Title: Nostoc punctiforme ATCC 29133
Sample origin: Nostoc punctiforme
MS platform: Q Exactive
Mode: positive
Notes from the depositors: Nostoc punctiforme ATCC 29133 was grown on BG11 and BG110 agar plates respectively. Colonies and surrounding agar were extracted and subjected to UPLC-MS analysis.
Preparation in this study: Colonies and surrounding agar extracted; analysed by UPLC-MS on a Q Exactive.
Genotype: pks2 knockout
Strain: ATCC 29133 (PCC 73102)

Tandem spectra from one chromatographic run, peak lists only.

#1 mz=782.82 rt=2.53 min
204.957 16, 220.935 31, 226.952 11, 272.945 20, 282.905 12, 284.938 8, 288.922 85, 300.916 7, 304.896 11, 318.938 12, 334.915 47, 335.916 8, 350.892 100, 402.902 18, 418.880 32, 464.874 38, 465.875 8, 532.862 14

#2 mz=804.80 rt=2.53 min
158.964 6, 204.957 11, 220.935 28, 226.951 8, 272.944 16, 288.922 100, 289.925 5, 304.896 24, 318.937 8, 334.915 27, 335.917 6, 350.892 52, 402.902 17, 418.880 74, 419.883 6, 464.873 10, 486.868 16, 532.862 12

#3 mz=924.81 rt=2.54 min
158.964 6, 204.957 9, 220.935 17, 226.952 10, 272.944 20, 282.906 4, 288.922 100, 289.926 4, 304.896 4, 318.938 7, 334.915 16, 350.892 11, 356.910 6, 402.902 34, 403.904 6, 418.880 6, 424.897 7, 470.891 13

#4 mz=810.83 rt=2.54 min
158.964 5, 204.957 7, 220.935 14, 226.952 11, 272.945 15, 282.905 3, 288.922 100, 289.925 5, 318.938 5, 334.915 10, 350.893 9, 356.910 8, 402.903 17, 403.904 4, 418.880 4, 424.897 8, 470.894 7, 486.867 3

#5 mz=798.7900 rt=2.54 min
90.977 100, 106.951 10, 158.964 19, 204.957 25, 220.934 51, 226.952 25, 272.945 32, 282.905 24, 288.922 97, 300.916 15, 304.896 13, 318.938 14, 334.915 32, 350.892 90, 366.865 8, 402.903 10, 418.880 19, 480.850 27

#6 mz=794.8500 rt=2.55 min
90.977 94, 106.951 7, 158.964 28, 204.957 24, 220.934 26, 226.952 71, 272.944 100, 273.946 14, 282.905 15, 288.922 43, 300.916 12, 304.896 8, 318.937 11, 334.915 14, 340.932 14, 350.892 25, 386.926 5, 418.878 9

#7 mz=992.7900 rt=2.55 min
90.977 30, 158.964 9, 204.957 8, 220.934 15, 226.952 16, 272.944 22, 288.922 100, 289.925 4, 304.896 5, 318.937 4, 334.915 13, 350.892 7, 356.909 6, 402.902 25, 403.904 5, 418.879 4, 424.896 6, 470.892 7

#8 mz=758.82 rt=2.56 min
158.964 9, 204.957 6, 220.934 18, 226.951 14, 236.908 4, 242.925 3, 272.944 13, 288.922 100, 289.925 5, 304.896 48, 318.938 3, 334.914 7, 350.892 29, 356.909 3, 402.902 8, 418.879 68, 419.882 5, 486.867 32

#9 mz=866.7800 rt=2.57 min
158.964 15, 220.935 24, 226.952 33, 272.944 25, 288.922 100, 304.896 20, 334.915 17, 350.892 58, 402.902 16, 418.880 43, 424.897 14, 464.873 9, 480.850 42, 486.867 19, 532.862 9, 548.838 30, 594.833 15, 662.818 9

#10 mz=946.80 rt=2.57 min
90.977 15, 106.951 3, 158.964 8, 220.934 8, 226.952 19, 242.925 6, 272.944 10, 288.922 100, 289.924 4, 304.896 3, 334.915 4, 340.933 2, 356.909 12, 402.902 12, 408.919 2, 424.897 14, 470.890 8, 486.868 2

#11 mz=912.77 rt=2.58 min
158.964 28, 220.934 16, 226.952 74, 242.925 22, 272.944 34, 288.922 100, 304.896 30, 350.893 23, 356.908 12, 402.902 15, 408.919 14, 418.880 28, 424.896 37, 470.889 14, 486.867 39, 492.885 11, 554.855 19, 622.841 11

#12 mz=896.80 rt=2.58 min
158.964 30, 220.934 12, 226.952 88, 242.925 16, 272.944 25, 288.921 100, 304.896 54, 350.892 11, 356.909 13, 362.926 22, 408.919 22, 418.880 23, 424.896 24, 430.914 22, 486.868 30, 487.870 11, 488.871 14, 554.857 14

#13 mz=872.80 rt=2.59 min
90.977 44, 106.951 5, 122.925 3, 158.964 41, 220.935 5, 226.952 100, 227.955 4, 242.925 13, 272.944 8, 288.922 33, 294.939 5, 304.896 8, 350.893 13, 362.926 23, 418.880 18, 430.914 20, 486.865 4, 498.903 4

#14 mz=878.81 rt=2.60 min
158.964 7, 220.934 6, 226.952 21, 242.926 12, 272.944 5, 288.922 100, 289.924 4, 304.896 4, 356.909 13, 362.926 6, 378.901 3, 402.902 16, 424.897 28, 430.914 6, 470.890 13, 492.884 6, 560.872 5, 628.858 4

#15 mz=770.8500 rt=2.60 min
90.977 8, 158.964 10, 226.952 100, 227.955 3, 294.939 5, 362.926 19, 430.914 4

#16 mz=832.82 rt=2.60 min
90.977 7, 106.951 3, 158.964 5, 174.938 2, 220.934 4, 226.952 16, 242.925 11, 272.945 2, 288.922 100, 289.925 5, 356.909 13, 424.897 18

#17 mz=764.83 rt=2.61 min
90.977 6, 106.951 3, 158.964 4, 174.938 2, 220.935 5, 226.952 13, 242.926 9, 272.944 2, 288.922 100, 289.924 4, 356.909 11, 424.897 9

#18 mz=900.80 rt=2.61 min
90.977 9, 106.951 3, 158.964 6, 174.938 2, 220.934 3, 226.952 22, 242.926 17, 272.944 3, 288.922 100, 289.924 6, 356.909 21, 362.928 2, 378.900 2, 408.919 2, 424.897 36, 425.901 3, 492.883 2

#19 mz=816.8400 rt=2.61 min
90.977 16, 106.951 4, 158.964 17, 226.952 100, 227.956 2, 242.925 5, 272.945 36, 273.946 6, 340.932 13, 341.933 2, 362.926 6, 408.919 11, 409.920 3

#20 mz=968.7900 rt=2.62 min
90.977 24, 106.951 8, 122.925 7, 158.964 22, 174.938 6, 220.934 3, 226.952 44, 242.926 26, 272.945 5, 288.922 100, 289.923 4, 356.909 24, 362.927 5, 378.901 3, 408.921 4, 424.897 60, 425.899 5, 492.884 8

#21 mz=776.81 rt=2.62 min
90.977 16, 158.964 11, 164.920 3, 226.952 9, 232.908 17, 300.895 100, 301.898 3, 368.883 90, 369.885 4, 436.870 50, 437.873 3, 504.859 8

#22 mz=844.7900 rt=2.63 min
90.977 21, 158.964 17, 164.920 2, 226.952 13, 232.908 12, 300.895 86, 301.898 3, 368.883 100, 369.885 4, 436.817 3, 436.870 88, 437.873 5, 504.794 3, 504.858 25, 505.860 2, 572.852 2

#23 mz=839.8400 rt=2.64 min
90.977 12, 122.925 4, 158.964 8, 226.952 100, 227.956 5, 294.939 8, 362.865 3, 362.926 34, 363.931 4, 430.853 4, 430.914 12

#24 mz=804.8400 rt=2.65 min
122.925 3, 158.964 3, 226.952 4, 448.782 5, 464.757 26, 516.771 20, 532.745 100, 533.747 5, 554.737 3, 584.759 17, 600.733 83, 601.737 5, 622.725 2, 652.747 2, 668.721 9

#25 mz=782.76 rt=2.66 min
90.977 23, 158.964 15, 226.952 11, 306.852 16, 374.839 70, 442.827 100, 443.829 4, 464.817 3, 510.815 46, 511.816 3, 578.805 4

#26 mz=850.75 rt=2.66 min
90.977 29, 158.964 21, 226.952 20, 306.851 9, 374.839 48, 442.827 100, 443.829 3, 510.814 83, 511.813 3, 532.806 3, 578.803 16

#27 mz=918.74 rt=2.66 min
90.977 24, 122.924 2, 158.964 18, 226.952 18, 306.850 5, 374.839 24, 442.827 70, 443.829 2, 464.818 2, 510.814 100, 511.816 5, 532.805 4, 578.803 39, 579.810 3, 600.794 3, 646.793 6

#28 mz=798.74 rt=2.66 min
90.977 13, 106.951 15, 122.925 13, 158.964 11, 174.938 5, 226.952 4, 242.925 5, 306.851 4, 322.826 24, 374.839 20, 390.813 93, 412.805 3, 442.827 31, 458.801 100, 459.803 4, 480.793 5, 510.815 12, 526.788 37

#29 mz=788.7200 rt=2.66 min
90.977 45, 92.041 2, 106.951 18, 108.949 2, 122.925 4, 158.964 26, 174.938 8, 226.952 23, 242.926 14, 244.924 6, 448.783 41, 488.784 3, 516.771 100, 517.770 4, 538.762 19, 584.758 33, 606.749 5

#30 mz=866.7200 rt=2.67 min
226.952 4, 322.825 9, 374.839 6, 390.813 25, 442.827 18, 458.801 68, 458.859 4, 480.792 6, 510.815 30, 526.788 100, 527.793 5, 532.806 4, 548.780 14, 578.802 16, 594.776 49, 595.781 4, 616.769 9, 662.767 8

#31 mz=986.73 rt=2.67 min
90.976 27, 106.951 5, 122.925 4, 158.964 23, 174.938 2, 226.952 29, 242.925 4, 374.838 14, 442.826 51, 464.819 4, 510.814 100, 511.816 4, 532.805 16, 578.802 69, 579.804 4, 600.793 16, 646.791 19, 668.782 8

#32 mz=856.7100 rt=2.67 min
90.977 100, 106.951 55, 108.949 6, 122.925 18, 158.964 78, 174.938 21, 226.952 88, 242.925 60, 243.929 7, 244.923 23, 362.927 7, 378.900 5, 448.781 23, 516.771 93, 538.762 47, 584.758 77, 606.750 42, 652.744 8

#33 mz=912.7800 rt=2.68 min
90.977 16, 106.951 4, 122.925 4, 158.964 14, 226.952 15, 232.909 6, 300.895 54, 322.887 5, 368.883 78, 369.886 3, 390.874 4, 436.870 100, 437.874 6, 458.862 11, 504.858 46, 505.859 3, 526.850 10, 572.848 8

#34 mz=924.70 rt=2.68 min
90.977 70, 106.951 35, 122.925 23, 158.964 63, 174.938 22, 226.952 100, 242.926 70, 243.928 8, 244.924 23, 362.926 17, 378.901 14, 380.899 9, 516.769 20, 538.763 19, 584.756 29, 606.750 29, 628.743 9, 674.737 13

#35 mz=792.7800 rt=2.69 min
90.977 17, 106.951 13, 122.925 8, 158.964 11, 174.938 8, 226.952 11, 242.926 9, 248.882 26, 300.896 25, 316.869 100, 322.887 8, 338.861 17, 368.883 22, 384.857 57, 406.848 8, 436.870 13, 452.844 31, 474.837 8

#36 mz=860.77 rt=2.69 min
90.977 24, 106.951 19, 122.925 11, 158.964 19, 174.938 11, 226.952 21, 242.926 17, 248.883 18, 300.895 25, 316.869 100, 338.861 14, 368.883 30, 384.857 75, 436.870 28, 452.844 61, 458.861 11, 474.836 15, 520.833 14

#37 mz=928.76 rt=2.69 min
90.977 37, 106.951 25, 122.925 19, 158.964 30, 226.952 40, 242.926 34, 300.895 25, 316.869 87, 368.882 36, 384.857 77, 436.870 45, 452.844 100, 458.861 16, 474.836 18, 504.859 21, 520.832 43, 526.849 16, 542.824 18

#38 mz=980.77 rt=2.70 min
90.977 26, 106.951 15, 122.925 17, 158.964 28, 174.938 8, 226.952 42, 232.895 16, 242.926 29, 300.896 33, 352.897 7, 368.882 63, 420.885 6, 436.870 100, 437.873 6, 458.863 11, 504.858 73, 526.850 15, 572.846 25

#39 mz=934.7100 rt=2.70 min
90.977 65, 106.951 43, 122.925 45, 158.964 61, 174.938 24, 226.952 95, 242.926 41, 322.887 42, 390.874 42, 458.799 34, 458.862 100, 480.791 22, 526.784 25, 526.850 95, 532.805 22, 548.780 41, 594.851 16, 616.765 23

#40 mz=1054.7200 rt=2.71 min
90.977 61, 106.951 38, 122.925 46, 124.923 8, 158.964 65, 174.938 30, 226.952 100, 242.926 67, 258.900 9, 362.927 10, 436.868 10, 442.819 16, 510.809 27, 532.806 18, 578.799 25, 600.793 26, 646.789 12, 668.782 17

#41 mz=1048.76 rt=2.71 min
158.964 22, 174.938 10, 226.952 55, 232.895 13, 242.926 42, 300.896 13, 352.897 13, 362.926 11, 368.876 38, 378.900 16, 420.885 17, 430.914 12, 436.866 80, 446.887 11, 504.857 100, 572.845 99, 640.834 37, 708.820 13

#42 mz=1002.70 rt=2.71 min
90.977 73, 106.951 37, 122.925 51, 158.964 65, 174.938 24, 226.952 100, 242.925 45, 258.899 12, 322.887 20, 390.875 17, 458.797 15, 458.862 55, 510.810 12, 526.783 13, 526.851 96, 548.779 20, 594.846 30, 616.769 15

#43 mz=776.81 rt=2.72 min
90.977 19, 96.922 11, 106.951 14, 122.925 9, 158.964 17, 174.938 9, 216.923 16, 226.952 38, 232.895 53, 242.926 48, 300.895 100, 322.887 43, 368.882 96, 390.874 23, 436.870 48, 458.861 31, 504.859 8, 526.851 8

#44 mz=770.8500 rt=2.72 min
90.977 8, 158.964 11, 226.952 100, 227.955 4, 294.939 6, 362.926 18, 430.913 3

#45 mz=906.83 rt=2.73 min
80.949 3, 90.977 17, 96.923 4, 106.951 5, 112.896 4, 122.925 5, 158.964 15, 174.938 3, 216.923 2, 226.952 100, 227.955 3, 232.896 3, 234.894 3, 242.926 5, 294.939 9, 362.926 46, 363.930 2, 430.913 17

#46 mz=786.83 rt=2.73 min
80.949 5, 90.977 24, 96.922 13, 98.920 4, 106.951 19, 112.896 10, 114.894 4, 122.925 9, 158.964 20, 174.938 15, 216.923 6, 226.952 52, 232.897 4, 242.926 100, 310.913 7, 362.927 8, 378.901 11, 439.144 5

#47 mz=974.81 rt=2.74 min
80.949 24, 82.946 7, 90.977 61, 96.922 63, 98.919 29, 106.951 24, 112.896 75, 114.894 26, 122.925 29, 158.965 44, 174.939 8, 216.924 25, 226.952 100, 234.894 8, 242.926 18, 362.926 44, 430.915 25, 439.142 53

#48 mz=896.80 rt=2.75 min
80.949 74, 82.946 31, 90.977 48, 96.922 98, 98.920 34, 106.951 23, 112.896 100, 114.893 34, 122.925 17, 158.965 11, 216.923 37, 226.952 58, 232.895 7, 352.897 24, 362.927 8, 439.142 92, 440.146 9, 527.159 8

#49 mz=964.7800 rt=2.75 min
80.948 65, 82.945 19, 90.977 5, 92.049 11, 96.922 100, 98.920 38, 112.896 90, 114.893 42, 116.891 6, 122.924 5, 216.922 7, 218.920 5, 439.142 87, 440.147 8, 504.246 6, 538.072 5, 670.665 6, 757.867 5

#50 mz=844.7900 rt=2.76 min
61.890 4, 80.949 83, 82.946 28, 96.922 98, 98.919 37, 112.896 66, 114.894 44, 131.875 4, 203.052 5, 276.168 5, 439.142 100, 440.144 20, 527.158 7

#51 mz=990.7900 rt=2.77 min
80.949 16, 82.946 3, 89.918 2, 92.041 8, 96.922 36, 98.920 12, 112.896 35, 114.893 15, 277.089 5, 365.105 4, 439.142 100, 440.147 18, 509.143 5, 527.162 5, 545.436 3, 646.647 3, 732.966 3

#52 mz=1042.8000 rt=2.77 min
80.949 18, 92.040 9, 96.922 45, 98.920 11, 112.896 49, 114.894 32, 132.847 5, 203.836 5, 214.090 5, 270.067 5, 277.090 8, 348.004 5, 439.142 100, 440.146 17, 497.459 6, 509.146 6, 527.154 8, 689.207 12

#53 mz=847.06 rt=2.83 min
70.081 5, 98.048 5, 135.946 5, 203.053 10, 207.024 9, 225.036 13, 241.008 10, 277.090 8, 301.360 5, 306.864 100, 329.676 6, 369.731 5, 427.082 7, 449.064 6, 465.041 6, 468.918 31, 486.931 94

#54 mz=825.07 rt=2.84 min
76.065 4, 176.078 4, 203.053 9, 241.008 5, 277.089 9, 284.882 100, 366.968 32, 367.188 4, 464.948 21, 465.028 7, 574.595 5

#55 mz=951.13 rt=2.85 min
92.041 18, 102.855 6, 125.831 6, 207.024 7, 277.091 8, 388.955 30, 419.268 8, 551.006 8, 569.014 14, 572.984 30, 590.999 100, 591.994 8, 645.622 7

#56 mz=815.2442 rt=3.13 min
69.920 1, 71.018 2, 329.085 12, 378.841 2, 490.469 2, 509.148 39, 510.151 3, 635.180 18, 636.186 2, 649.037 2, 815.243 100

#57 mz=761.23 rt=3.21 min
163.059 3, 276.310 3, 347.095 4, 405.734 2, 455.216 3, 476.000 3, 680.206 3, 761.233 100

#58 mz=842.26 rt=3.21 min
163.060 3, 177.876 2, 185.022 3, 347.093 5, 396.208 3, 599.841 3, 842.258 100

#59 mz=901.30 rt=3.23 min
127.039 22, 145.050 79, 146.053 2, 163.060 20, 201.931 2, 201.950 2, 203.162 2, 226.275 2, 289.091 6, 289.772 2, 325.113 100, 326.117 12, 334.804 2, 348.729 3, 487.685 3, 616.096 3

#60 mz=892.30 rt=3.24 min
127.039 37, 145.050 100, 162.077 5, 163.060 24, 245.114 5, 245.820 5, 276.108 6, 289.093 10, 307.102 10, 325.113 97, 325.147 9, 326.116 13, 369.112 6, 447.352 6, 835.259 10, 842.256 9, 853.449 7

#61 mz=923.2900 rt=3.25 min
127.039 5, 145.050 8, 325.115 8, 368.265 5, 496.546 5, 588.086 5, 616.488 6, 738.408 6, 842.250 9, 923.285 100

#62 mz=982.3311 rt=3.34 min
145.050 73, 146.053 3, 163.060 17, 166.826 2, 175.174 2, 203.135 2, 254.819 3, 271.081 6, 272.820 3, 289.092 6, 325.113 100, 326.117 12, 353.106 3, 653.194 3, 817.972 4, 839.952 4, 907.569 4

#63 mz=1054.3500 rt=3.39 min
145.049 55, 162.003 4, 163.060 8, 209.024 5, 258.227 5, 325.113 100, 326.118 13, 448.432 6, 467.353 6, 750.195 7

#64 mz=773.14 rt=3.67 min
64.053 5, 92.049 25, 165.133 6, 653.190 100, 654.193 23

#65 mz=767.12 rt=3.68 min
61.968 3, 75.941 3, 92.048 15, 321.759 3, 443.019 8, 445.227 4, 587.057 12, 623.078 8, 653.190 100, 688.876 3, 767.117 5

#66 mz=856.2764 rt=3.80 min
127.039 100, 128.043 6, 145.050 84, 163.060 22, 173.044 3, 229.071 6, 241.071 17, 253.071 47, 254.073 3, 271.081 23, 289.092 23, 307.103 72, 308.104 11, 385.113 6, 415.126 6, 433.134 8, 451.145 8, 797.727 5

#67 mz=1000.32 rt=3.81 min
145.050 68, 163.060 22, 241.071 29, 253.071 66, 254.074 6, 271.081 34, 289.093 28, 307.102 100, 308.106 7, 373.114 5, 385.112 6, 415.122 5, 433.134 16, 450.798 5, 451.144 6, 475.432 5, 613.197 5, 878.752 7

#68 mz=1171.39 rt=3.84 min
163.061 8, 185.092 4, 241.071 10, 253.071 45, 254.074 4, 271.082 36, 289.091 19, 307.102 100, 308.105 22, 325.115 5, 385.109 6, 415.120 8, 433.131 8, 451.142 9, 469.157 7, 497.029 6, 537.927 5, 734.579 5

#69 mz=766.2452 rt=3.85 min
109.029 4, 127.039 100, 128.042 4, 145.050 97, 146.053 5, 163.060 14, 202.185 4, 237.933 4, 241.071 8, 253.071 31, 271.081 15, 289.092 7, 307.102 46

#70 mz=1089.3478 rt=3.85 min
163.060 12, 179.055 6, 241.072 10, 253.070 49, 254.075 5, 271.081 30, 289.091 18, 307.103 100, 308.107 12, 385.114 5, 397.112 4, 415.128 6, 433.136 7, 451.143 7, 469.154 4, 635.170 4, 975.268 4, 1031.816 7

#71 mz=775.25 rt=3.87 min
109.029 2, 127.039 95, 128.043 4, 145.050 100, 146.053 6, 163.060 19, 229.071 9, 241.071 11, 253.071 41, 254.074 7, 271.081 19, 289.091 16, 307.103 52, 307.136 2, 308.106 9, 385.115 3, 415.122 2

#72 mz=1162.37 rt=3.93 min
163.061 6, 230.051 6, 241.072 25, 253.071 42, 271.081 24, 289.092 14, 307.103 100, 308.106 10, 325.113 9, 397.112 7, 433.134 8, 451.149 11, 950.281 15, 950.781 12, 951.285 32

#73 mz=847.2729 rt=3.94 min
127.039 100, 128.042 5, 145.050 92, 163.060 20, 193.982 4, 241.071 19, 253.071 50, 271.081 26, 289.091 23, 307.102 75, 308.105 8, 337.830 4, 377.894 4, 385.115 5, 415.127 7, 451.143 6, 527.552 5, 571.408 4

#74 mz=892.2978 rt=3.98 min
127.039 29, 145.050 94, 146.053 5, 163.060 20, 271.081 6, 289.092 11, 325.113 100, 326.117 13, 487.166 4
